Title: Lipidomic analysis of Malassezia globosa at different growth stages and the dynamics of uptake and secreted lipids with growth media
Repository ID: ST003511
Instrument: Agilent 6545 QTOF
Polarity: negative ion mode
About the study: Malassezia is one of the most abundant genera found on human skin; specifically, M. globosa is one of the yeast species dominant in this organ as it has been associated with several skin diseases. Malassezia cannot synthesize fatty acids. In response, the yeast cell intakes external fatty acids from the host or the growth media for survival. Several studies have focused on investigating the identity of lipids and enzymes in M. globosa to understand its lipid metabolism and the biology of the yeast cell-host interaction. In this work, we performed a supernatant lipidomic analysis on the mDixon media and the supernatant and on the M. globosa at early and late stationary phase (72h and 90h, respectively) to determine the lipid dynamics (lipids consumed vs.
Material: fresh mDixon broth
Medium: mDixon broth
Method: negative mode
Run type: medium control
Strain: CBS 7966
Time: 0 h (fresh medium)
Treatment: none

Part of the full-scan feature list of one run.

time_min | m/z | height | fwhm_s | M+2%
27.13 | 487.353 | 2.5e3 | 2 | -
27.13 | 490.321 | 2.5e3 | 11 | -
27.13 | 491.321 | 1.5e3 | 8 | -
27.13 | 506.319 | 1.0e3 | 7 | -
27.14 | 104.001 | 3.3e3 | 21 | -
27.16 | 516.324 | 3.3e3 | 17 | -
27.16 | 533.317 | 1.3e3 | 22 | -
27.16 | 116.921 | 1.2e3 | 4 | -
27.17 | 504.322 | 1.4e3 | 13 | -
27.17 | 475.308 | 1.4e3 | 8 | -
27.17 | 158.976 | 1.3e3 | 5 | -
27.17 | 105.017 | 1.2e3 | 7 | -
27.17 | 190.019 | 1.1e3 | 11 | -
27.18 | 558.332 | 1.1e3 | 17 | -
27.18 | 175.003 | 2.8e3 | 6 | -
27.19 | 505.319 | 1.9e3 | 13 | -
27.19 | 532.320 | 1.6e3 | 23 | -
27.19 | 223.026 | 1.2e3 | 4 | -
27.19 | 464.326 | 1.1e3 | 7 | -
27.21 | 142.925 | 1.5e3 | 3 | -
27.21 | 503.322 | 1.3e3 | 19 | -
27.21 | 205.052 | 1.0e3 | 3 | -
27.23 | 177.001 | 1.6e3 | 5 | -
27.23 | 174.024 | 1.1e3 | 3 | -
27.28 | 148.008 | 2.4e3 | 24 | -
27.28 | 176.004 | 1.4e3 | 2 | -
27.28 | 150.004 | 1.1e3 | 4 | -
27.29 | 187.004 | 1.4e3 | 12 | -
27.29 | 147.009 | 2.1e3 | 16 | -
27.29 | 175.022 | 1.9e3 | 4 | -
27.31 | 113.003 | 1.3e3 | 13 | -
27.31 | 223.028 | 1.3e3 | 6 | -
27.32 | 174.007 | 2.2e3 | 21 | -
27.32 | 233.009 | 2.0e3 | 10 | -
27.33 | 206.014 | 1.9e3 | 3 | -
27.33 | 151.000 | 1.8e3 | 12 | -
27.33 | 146.012 | 1.3e3 | 7 | -
27.33 | 237.020 | 1.0e3 | 3 | -
27.34 | 114.936 | 2.0e3 | 21 | -
27.35 | 207.010 | 2.3e3 | 18 | -
